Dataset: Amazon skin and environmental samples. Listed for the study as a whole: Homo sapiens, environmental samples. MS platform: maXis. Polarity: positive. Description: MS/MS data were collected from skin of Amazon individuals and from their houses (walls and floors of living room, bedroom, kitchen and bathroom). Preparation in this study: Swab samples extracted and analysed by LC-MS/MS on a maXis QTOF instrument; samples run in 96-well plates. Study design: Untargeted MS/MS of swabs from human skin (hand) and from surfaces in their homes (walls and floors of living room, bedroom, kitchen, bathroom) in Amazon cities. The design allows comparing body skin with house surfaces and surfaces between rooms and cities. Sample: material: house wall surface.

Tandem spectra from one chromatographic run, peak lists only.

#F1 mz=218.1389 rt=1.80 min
111.0455 82
141.0880 61
143.1125 75
170.0643 70
171.0041 63
178.0768 77
198.1151 70
199.0985 89
209.0720 61
218.1368 100

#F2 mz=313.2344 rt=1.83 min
85.0997 19
95.0880 19
156.9772 18
181.0784 22
183.1005 33
206.1532 18
211.0919 18
232.0885 19
237.1127 22
313.2349 100

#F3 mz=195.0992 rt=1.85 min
81.0734 24
99.0457 22
101.0621 19
135.0505 27
137.0563 18
153.9457 20
155.0700 29
170.9733 24
185.0871 27
195.1021 100

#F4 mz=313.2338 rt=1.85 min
93.0705 20
119.0868 25
149.0580 24
153.0516 21
159.1017 21
177.0674 25
199.0964 21
219.0831 21
226.0706 24
313.2367 100

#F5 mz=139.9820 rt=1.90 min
93.0725 35
95.0865 42
97.0659 90
99.0477 28
113.0975 51
116.9659 31
117.0390 29
118.0477 30
121.9765 29
139.9828 100

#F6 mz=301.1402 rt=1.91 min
104.0031 27
137.0607 40
149.0689 37
179.0277 29
183.1045 28
207.1352 28
225.1390 28
226.0617 30
268.0616 30
301.1427 100

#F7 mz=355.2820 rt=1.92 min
174.1484 28
175.0495 29
175.9633 27
181.0856 33
183.0997 48
195.1015 47
200.0871 30
215.1550 34
264.0989 32
355.2816 100

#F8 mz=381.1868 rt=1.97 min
181.0818 25
183.0599 26
183.0985 32
203.0677 16
220.1380 16
221.0789 24
223.0930 100
225.1059 25
255.1145 16
379.3005 17

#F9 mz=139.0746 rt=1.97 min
79.0195 68
80.9446 56
96.0905 60
97.0648 100
115.9683 47
116.9659 44
121.0255 44
127.0743 48
128.0623 61
136.0504 46

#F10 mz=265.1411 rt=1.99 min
93.0706 23
102.9677 19
168.9591 19
224.1647 20
249.1382 29
249.2269 20
251.1765 28
256.0044 21
261.0562 19
265.1394 100

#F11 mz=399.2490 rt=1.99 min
181.1300 64
184.1040 65
195.0574 65
225.1051 100
237.1463 70
239.0838 92
239.1241 77
241.1151 71
299.1599 70
317.2006 71

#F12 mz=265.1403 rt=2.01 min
93.0725 24
194.0980 25
198.0425 21
207.0961 21
212.0492 26
236.0670 22
240.0822 26
249.0262 22
249.1494 33
265.1407 100

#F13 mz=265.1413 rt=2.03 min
99.0458 34
145.0981 36
194.0730 35
195.0185 34
199.0659 35
218.0487 41
223.0996 38
243.0732 35
246.1451 40
265.1414 100

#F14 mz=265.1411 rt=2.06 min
98.1062 12
139.0745 12
179.0882 12
180.0799 14
183.1125 15
194.0950 13
196.0692 13
221.1330 13
261.0386 14
265.1432 100

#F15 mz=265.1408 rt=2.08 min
134.1716 43
146.0286 48
149.0616 50
152.1600 41
185.0782 43
206.0873 41
207.8863 42
231.1372 55
248.1217 49
265.1431 100

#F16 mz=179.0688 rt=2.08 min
96.0904 84
121.9984 87
144.1130 77
147.0409 78
147.9762 75
157.0917 69
163.1338 71
170.0693 66
170.0901 82
179.0694 100

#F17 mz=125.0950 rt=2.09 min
107.0870 100
107.9487 32

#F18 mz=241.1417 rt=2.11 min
95.0855 46
110.1054 49
150.0584 46
165.0931 46
181.0836 70
195.1211 54
205.1181 63
206.0473 48
207.1396 47
241.1422 100

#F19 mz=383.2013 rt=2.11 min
181.0549 17
181.0823 32
183.1013 51
184.0934 22
195.0674 24
211.0917 16
223.0933 61
225.1095 100
255.0857 18
272.9496 17

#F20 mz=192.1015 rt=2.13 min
119.0347 25
122.0357 22
131.0900 22
139.9833 21
149.0866 25
150.9623 23
167.9774 55
175.1178 23
181.0657 26
192.0994 100

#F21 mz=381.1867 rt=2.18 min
123.0790 29
166.0542 27
181.0840 47
183.0975 32
195.0997 30
209.0792 30
223.0950 100
241.0302 27
244.0411 28
290.0996 27

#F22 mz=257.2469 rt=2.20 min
83.0835 33
105.0683 31
109.1049 33
124.0890 34
155.0875 38
171.0723 35
181.0819 34
236.1127 33
246.1046 37
257.2444 100

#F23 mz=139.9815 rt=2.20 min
91.0582 59
93.0763 51
95.0837 47
97.0650 100
113.0581 87
113.0949 47
116.9634 64
117.0391 54
123.0800 53
139.9838 92

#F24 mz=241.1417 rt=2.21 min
112.0857 47
116.0154 42
125.0920 45
194.0785 38
206.1246 38
218.0412 42
221.0622 54
223.1288 60
229.0397 58
241.1419 100

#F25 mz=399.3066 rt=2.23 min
195.0669 30
204.1372 31
220.1143 34
224.0996 35
225.1056 49
241.1415 38
266.1570 35
272.0900 29
316.7086 31
399.3107 100

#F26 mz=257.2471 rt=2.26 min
102.0880 32
113.0961 32
153.0565 33
162.0995 31
163.1517 32
167.0600 35
181.1267 35
222.7561 31
242.0297 31
257.2439 100

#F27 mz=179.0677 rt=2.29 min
122.0292 28
123.0459 36
132.0866 28
148.0439 27
151.1001 30
157.0444 37
160.0769 30
161.0205 27
171.0742 33
179.0673 100

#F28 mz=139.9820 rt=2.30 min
91.0467 39
93.0667 42
95.0865 49
98.9587 32
112.1214 31
123.0426 32
123.0812 30
127.0316 32
136.0480 31
139.9823 100

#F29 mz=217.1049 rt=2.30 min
97.0673 34
133.0136 32
139.0745 29
170.1531 54
183.1054 100
186.0728 33
199.0924 31
199.1349 51
212.2140 32
217.1032 93

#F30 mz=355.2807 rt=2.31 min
173.0118 17
178.0503 16
183.0989 22
197.0817 19
199.0911 23
223.0947 16
229.2022 19
267.0823 16
307.1064 20
355.2805 100

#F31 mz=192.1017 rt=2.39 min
91.0525 21
133.0994 28
139.9863 22
161.0686 20
169.9740 20
174.9549 20
175.0601 22
181.0739 21
183.0858 26
192.0999 100

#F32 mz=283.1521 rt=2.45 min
99.0439 21
111.0817 22
183.1020 26
247.1341 18
247.2444 19
265.1438 54
266.1483 21
267.1611 19
269.0295 19
283.1495 100

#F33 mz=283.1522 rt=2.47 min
113.0983 13
151.0416 24
179.0616 14
183.0993 16
222.1750 16
223.0906 22
255.1654 15
265.1440 22
281.1376 16
283.1541 100

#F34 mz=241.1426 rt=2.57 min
95.0486 24
99.0423 26
149.0931 23
167.1047 33
179.1062 27
181.0550 23
184.1040 27
207.1353 39
223.1303 34
241.1404 100

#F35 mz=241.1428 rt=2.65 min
99.0444 34
137.0926 40
149.0945 37
181.0484 38
183.1031 40
189.0903 33
205.1229 33
223.1339 40
225.1494 60
241.1414 100

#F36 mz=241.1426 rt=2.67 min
99.0452 36
107.0829 23
143.1069 32
149.0958 37
153.0952 37
165.0918 26
181.0512 47
207.1356 39
223.1343 24
241.1400 100

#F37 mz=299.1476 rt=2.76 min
183.0750 48
183.0995 47
191.1033 50
203.0717 70
216.1155 46
229.0547 49
245.1165 64
281.1400 58
297.1722 100
299.1441 69

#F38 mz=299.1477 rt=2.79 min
93.0705 58
99.0452 86
137.0950 63
141.0887 58
153.0875 61
203.0684 56
265.1415 52
281.1377 78
281.1799 54
299.1462 100

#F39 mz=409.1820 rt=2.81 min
210.0822 10
223.0965 13
225.1096 19
235.0996 9
239.0890 14
239.1220 10
280.1694 10
283.1296 11
392.2104 9
409.1843 100

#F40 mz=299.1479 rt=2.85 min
131.0861 54
145.0479 50
185.1245 48
239.2347 51
245.1173 91
250.1537 53
257.2455 47
297.1315 56
297.1646 100
299.1437 68

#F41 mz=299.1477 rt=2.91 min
99.0440 45
125.0987 53
131.0460 44
193.1399 45
203.0695 100
205.0841 48
245.1210 77
257.2411 45
281.1831 48
299.1453 80

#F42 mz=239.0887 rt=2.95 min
97.0450 14
99.0415 15
139.1136 14
181.0865 13
195.0380 14
195.0963 19
221.1195 20
221.1553 17
223.1320 24
239.0891 100

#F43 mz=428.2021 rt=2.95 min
104.1074 14
111.0415 13
158.0685 16
172.0978 14
184.0726 100
185.0744 14
247.1355 18
265.1454 70
266.1480 22
428.2012 74

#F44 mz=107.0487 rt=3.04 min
79.0556 15
91.0506 7
92.0569 9
105.0642 8
107.0489 100

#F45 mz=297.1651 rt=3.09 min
99.0419 21
131.0515 23
163.1086 33
223.0772 25
235.1349 18
253.1308 17
257.2455 16
263.1286 21
279.1387 15
297.1673 100

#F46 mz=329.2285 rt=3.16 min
125.0602 68
139.0763 61
141.0911 63
143.1058 70
209.1138 73
275.1979 100
293.2128 97
310.1763 63
311.1859 64
327.1763 74

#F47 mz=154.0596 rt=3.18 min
93.0693 21
95.0858 17
97.0654 23
109.0996 14
119.0891 14
121.0446 19
127.0365 20
129.0586 14
143.0627 16
154.0597 100

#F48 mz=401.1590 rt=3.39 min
167.0693 100
211.0959 57
217.0849 50
218.0889 60
272.1492 90
299.0955 57
330.1180 51
383.1558 51
399.1938 51
399.3055 75

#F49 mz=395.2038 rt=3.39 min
127.0741 3
129.0883 3
167.0719 3
205.1303 14
211.0948 3
211.1416 3
245.0651 3
263.0777 3
393.1916 5
395.2039 100

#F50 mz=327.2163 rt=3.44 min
99.0429 79
107.0876 56
135.0794 63
137.0592 56
153.0898 54
167.1071 83
169.1237 51
291.1958 93
309.2060 100
325.2003 87

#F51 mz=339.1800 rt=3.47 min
99.0446 29
133.1029 30
137.0983 29
147.1176 29
207.1333 37
265.1470 29
305.1754 38
337.1607 37
337.2005 39
339.1765 100

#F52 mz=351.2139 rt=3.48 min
125.0603 18
163.0802 17
177.0845 20
189.1294 18
205.1273 19
315.1979 24
317.1730 19
333.1637 22
349.1642 25
351.2169 100

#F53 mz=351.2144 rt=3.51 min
249.1483 10
267.0925 12
291.1536 10
293.1742 10
333.2034 10
334.2097 10
349.1319 11
349.1634 16
349.1980 20
351.2130 100

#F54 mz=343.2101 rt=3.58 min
95.0860 69
99.0450 67
137.0587 80
163.0730 66
181.0486 95
307.1899 95
325.1632 60
341.1916 60
341.2621 63
343.2075 100

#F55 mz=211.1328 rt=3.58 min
99.0447 40
107.0856 41
121.1043 54
125.0587 35
151.1209 32
175.0732 32
193.0891 53
193.1214 77
193.1566 47
211.1310 100

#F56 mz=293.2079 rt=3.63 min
95.0908 62
99.0450 74
123.0778 56
135.1122 65
136.0784 73
161.0939 62
193.1605 76
211.1317 61
275.1997 58
293.2114 100

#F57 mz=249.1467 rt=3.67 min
105.0364 16
125.1098 15
159.0790 19
165.0907 16
191.1039 22
209.1756 15
213.1303 20
231.1103 16
231.1396 20
249.1483 100

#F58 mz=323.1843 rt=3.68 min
95.0481 19
119.0841 26
135.0782 18
177.0916 17
225.1496 19
289.1806 17
305.1741 31
306.2007 22
307.1918 35
323.1803 100

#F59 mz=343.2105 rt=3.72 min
101.0602 77
125.0952 81
143.1040 95
173.1284 60
181.0488 100
243.1173 64
283.1523 60
307.1895 95
309.2036 66
343.2061 89

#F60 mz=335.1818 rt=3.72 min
141.0951 23
151.0996 16
165.0854 14
181.0536 17
203.1017 14
301.2007 13
317.1802 16
319.1520 19
333.1664 16
335.1805 100

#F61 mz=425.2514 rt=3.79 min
99.0454 46
133.1019 42
141.0923 48
161.0971 36
199.1098 37
207.1048 41
389.2287 45
391.2447 36
423.2319 70
425.2524 100

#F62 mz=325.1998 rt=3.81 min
121.0997 32
123.0811 34
137.0937 33
155.1037 53
291.1943 46
307.1488 43
307.1879 53
309.1682 45
323.1853 40
325.1955 100

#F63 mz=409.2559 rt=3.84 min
193.1600 16
197.1193 16
205.1219 16
209.1158 16
223.1293 15
335.1823 18
391.1965 16
393.2610 20
407.2015 100
409.2539 39

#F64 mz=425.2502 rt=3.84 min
99.0437 50
153.0881 41
187.1131 36
195.1041 63
223.1279 49
343.2239 47
406.2265 57
407.2372 36
423.2320 92
425.2535 100

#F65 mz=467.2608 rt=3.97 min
206.1217 11
249.1476 18
265.1414 13
351.1812 12
367.2030 10
431.2358 12
449.2459 22
465.2069 14
465.2440 48
467.2591 100

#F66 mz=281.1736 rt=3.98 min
107.0519 79
123.1175 56
127.1119 91
155.1012 51
177.0909 69
217.1635 65
245.1543 54
262.1438 55
263.1617 100
281.1723 66

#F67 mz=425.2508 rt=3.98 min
85.0680 33
127.0732 44
179.1023 42
183.0997 38
389.2271 34
407.2036 44
409.2525 37
423.1973 53
423.2358 65
425.2464 100

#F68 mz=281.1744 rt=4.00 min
97.0653 58
109.0628 73
127.0697 60
149.0202 55
149.0916 53
155.1054 86
177.0898 100
263.1348 84
263.1644 94
265.1460 63

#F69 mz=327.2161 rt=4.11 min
95.0483 97
109.0660 73
125.0956 75
143.1089 65
149.0984 67
151.1084 63
291.1943 100
293.1776 72
309.2089 67
327.2137 73

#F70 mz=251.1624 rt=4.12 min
109.0335 20
127.0779 16
145.1053 15
175.1195 14
193.0856 17
194.1174 15
233.1492 18
235.1733 33
241.1122 16
251.1609 100

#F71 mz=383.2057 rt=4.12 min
99.0444 90
107.0895 71
109.0636 69
121.0645 70
183.1022 78
199.0996 66
283.1497 90
363.2124 65
381.1897 100
383.2061 66

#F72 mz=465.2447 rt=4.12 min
119.0870 20
167.1076 18
221.1142 18
251.1266 18
251.1616 21
279.1132 21
323.1555 19
449.2525 21
463.2329 30
465.2438 100

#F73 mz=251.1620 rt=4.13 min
123.1187 8
174.1379 9
193.0495 7
203.1130 9
205.1040 8
218.0574 8
220.1025 8
235.1700 16
242.1627 8
251.1618 100

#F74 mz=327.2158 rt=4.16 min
127.1109 57
151.1075 69
163.1124 62
195.1065 60
231.1462 50
273.1848 90
291.1944 100
309.2043 71
310.2078 67
327.2132 51

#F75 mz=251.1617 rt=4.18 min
166.1363 8
167.1166 10
195.1019 16
197.0645 7
215.1435 8
216.1578 8
219.0759 10
233.1546 10
235.0828 7
251.1616 100

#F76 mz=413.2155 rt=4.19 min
125.0972 28
149.0974 25
183.0973 22
227.1282 32
393.2151 21
395.2394 21
411.1593 30
411.1956 41
411.2707 21
413.2148 100

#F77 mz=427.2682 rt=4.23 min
95.0457 41
107.0848 62
127.0743 45
153.0881 62
203.1075 46
227.1286 44
245.1409 46
409.2577 47
425.2161 38
427.2623 100

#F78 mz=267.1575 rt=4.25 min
123.0813 22
147.1202 15
151.0368 17
167.1097 16
191.1065 17
195.1353 16
209.1138 15
249.1460 21
249.1841 14
267.1565 100

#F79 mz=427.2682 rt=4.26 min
99.0450 73
109.0618 83
143.1033 61
151.0771 66
153.0912 64
167.1048 85
409.2200 62
411.2357 70
425.2482 100
427.2665 70

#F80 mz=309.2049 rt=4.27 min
127.1116 21
205.1216 26
223.1364 18
249.1522 18
273.1832 23
275.2022 17
291.1954 30
293.2052 25
307.1916 23
309.2033 100

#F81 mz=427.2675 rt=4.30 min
95.0474 84
117.0917 96
118.0780 61
125.0957 73
153.0892 65
213.1128 63
391.2513 100
395.2752 67
409.2574 94
411.2377 73

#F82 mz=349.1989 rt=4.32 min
95.0527 3
95.0837 3
101.0612 3
139.0730 3
139.1105 3
251.1210 3
293.1725 3
333.2051 4
347.1844 4
349.1995 100

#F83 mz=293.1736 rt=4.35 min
107.0831 36
127.0766 37
127.1080 44
131.0856 39
163.1188 40
189.1235 38
275.1639 41
277.1761 35
283.1265 42
293.1720 100

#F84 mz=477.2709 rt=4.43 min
171.1004 97
227.1309 100
245.1385 75
251.1638 50
253.1447 64
289.1710 52
459.2573 77
460.2626 91
475.2641 80
475.2701 55

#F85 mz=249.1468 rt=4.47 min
115.0049 18
123.0769 19
137.0937 20
141.0959 20
151.0856 21
175.1161 19
213.1304 21
229.0880 19
230.1232 20
249.1481 100

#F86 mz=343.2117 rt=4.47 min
99.0449 66
111.0826 58
113.0962 66
151.1075 64
187.1113 66
291.1916 78
307.1902 61
309.2098 100
323.1863 65
324.1841 61

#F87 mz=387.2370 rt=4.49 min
119.0856 88
149.0957 87
165.1308 83
183.1377 81
199.0955 87
247.1693 76
351.2194 93
367.2518 97
385.2155 91
385.2941 100

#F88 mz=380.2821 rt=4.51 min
99.0438 7
109.0661 7
123.0379 7
139.0770 8
183.1110 8
282.3158 100
283.3189 28
363.2148 7
378.2470 8
380.2770 10

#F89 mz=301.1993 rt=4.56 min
97.1046 7
135.1176 16
151.1100 11
181.1274 7
187.1104 7
192.1475 7
247.2036 7
249.1663 7
265.1746 9
301.1963 100

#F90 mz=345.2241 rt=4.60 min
99.0427 10
125.0957 8
133.1031 8
151.0717 7
183.0998 8
277.0765 10
291.1898 11
310.2090 8
329.2172 9
345.2249 100

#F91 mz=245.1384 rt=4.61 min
97.1026 55
133.1031 57
143.1105 63
171.1037 100
172.1039 82
180.1414 53
185.1359 67
202.0662 67
209.1350 51
227.1662 65

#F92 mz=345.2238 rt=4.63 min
109.1017 9
147.0997 9
153.0950 9
155.1069 15
167.1049 9
189.1127 9
279.0897 10
293.2109 14
343.2387 14
345.2230 100

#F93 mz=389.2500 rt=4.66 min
83.0871 5
112.0827 6
121.1042 7
133.0985 5
144.0692 5
189.0871 5
263.1242 6
321.1358 5
339.2103 6
389.2501 100

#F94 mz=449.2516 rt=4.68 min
133.0645 20
191.1044 16
193.1208 16
351.2140 16
429.2253 14
431.2416 18
433.2592 19
447.2345 27
447.2727 15
449.2494 100

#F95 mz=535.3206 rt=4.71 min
227.1254 12
231.1199 12
265.1411 18
267.1540 13
335.1786 19
401.2159 14
517.2796 14
517.3135 13
533.3049 78
535.3242 100

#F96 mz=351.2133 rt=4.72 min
109.1023 11
113.0947 13
125.0937 13
167.1070 13
175.1100 12
333.2034 13
335.2769 11
349.2000 17
349.2817 11
351.2121 100

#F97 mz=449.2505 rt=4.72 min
95.0869 13
165.0863 13
183.1055 19
215.1483 13
249.1460 19
307.1898 14
351.2102 17
415.2457 15
447.2355 28
449.2506 100

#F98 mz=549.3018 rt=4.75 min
225.1282 20
293.1718 41
335.1799 31
433.2176 20
491.2888 23
529.2552 24
533.3136 20
547.2886 41
547.3312 37
549.3031 100

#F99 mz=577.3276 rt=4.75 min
107.0879 22
143.1086 22
149.0978 19
189.1097 21
217.1425 19
337.2040 19
377.2015 20
387.2294 20
575.3135 62
577.3347 100

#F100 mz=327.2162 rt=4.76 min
125.0970 66
168.1035 47
211.1345 44
291.1958 80
293.2114 100
308.1933 45
309.2054 76
311.2191 76
325.2459 43
327.2123 80
